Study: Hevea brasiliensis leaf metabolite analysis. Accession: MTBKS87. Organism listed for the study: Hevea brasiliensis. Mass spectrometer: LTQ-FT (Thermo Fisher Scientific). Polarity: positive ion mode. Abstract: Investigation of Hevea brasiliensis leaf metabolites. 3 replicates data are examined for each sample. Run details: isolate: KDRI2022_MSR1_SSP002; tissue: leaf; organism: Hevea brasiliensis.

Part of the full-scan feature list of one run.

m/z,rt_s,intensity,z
365.652,977,7.2e3,2
577.709,977,6.9e3,-
430.140,977,6.5e3,-
238.082,977,5.3e3,-
380.032,979,3.4e4,-
726.326,979,3.2e4,1
611.316,979,3.0e4,1
793.266,979,2.9e4,1
657.272,979,2.9e4,1
424.182,979,2.9e4,1
303.119,979,2.7e4,1
365.638,979,2.5e4,-
778.335,979,2.2e4,1
905.364,979,2.1e4,2
1085.449,979,2.0e4,-
577.207,979,2.0e4,-
374.635,979,2.0e4,-
374.124,979,1.7e4,-
365.647,979,1.7e4,2
963.435,979,1.6e4,1
753.278,979,1.5e4,1
487.202,979,1.5e4,-
355.160,979,1.4e4,-
559.196,979,1.4e4,-
365.644,979,1.3e4,2
783.277,979,1.3e4,-
393.116,979,1.2e4,-
987.493,979,1.2e4,2
783.249,979,1.1e4,1
728.252,979,1.1e4,2
1147.418,979,1.1e4,-
363.160,979,9.9e3,-
551.704,979,8.7e3,-
304.641,979,8.6e3,-
309.991,979,8.1e3,-
728.273,979,8.1e3,2
303.112,979,7.4e3,-
1120.729,979,6.8e3,-
861.255,979,6.4e3,-
679.254,979,5.8e3,-
793.224,979,5.7e3,-
238.080,979,5.6e3,-
539.620,979,5.5e3,-
520.221,980,3.1e4,-
520.232,980,2.4e4,-
238.084,980,1.6e4,-
491.336,980,9.6e3,-
439.108,980,7.8e3,-
784.219,980,7.4e3,-
304.634,980,6.5e3,-
377.042,982,2.3e4,-
805.140,982,1.4e4,-
811.156,982,1.0e4,-
985.417,982,6.9e3,1
430.064,982,5.9e3,-
789.175,982,5.5e3,-
843.455,984,1.2e4,1
600.229,985,1.4e4,-
600.100,985,1.2e4,-
578.118,985,7.0e3,-
811.286,985,6.7e3,-
309.004,985,5.6e3,-
469.354,987,1.2e4,-
380.032,988,3.4e4,-
309.998,988,3.0e4,-
379.039,988,1.7e4,-
271.188,988,1.2e4,1
304.641,988,9.2e3,2
249.206,988,7.8e3,-
492.012,990,2.5e4,1
430.065,990,1.8e4,-
533.039,990,1.5e4,-
435.021,990,1.1e4,-
453.179,990,9.3e3,-
452.047,990,6.2e3,-
498.029,990,5.5e3,-
457.003,992,1.2e4,-
457.118,993,1.2e4,-
452.163,993,9.9e3,-
519.102,993,9.7e3,-
278.079,993,6.5e3,-
539.195,995,2.6e4,1
534.239,996,2.7e4,1
319.136,998,6.5e3,-
311.995,999,1.2e4,-
1123.647,1002,6.5e3,-
609.272,1004,3.0e4,-
378.026,1004,2.4e4,-
379.039,1004,1.9e4,-
469.354,1004,1.5e4,1
304.641,1004,1.0e4,2
473.126,1004,1.0e4,-
381.036,1004,8.2e3,-
631.263,1004,7.0e3,-
468.171,1004,6.7e3,-
553.261,1005,1.1e4,3
491.336,1005,7.2e3,-
304.635,1005,6.2e3,-
311.995,1008,1.2e4,1
867.215,1010,1.8e4,1
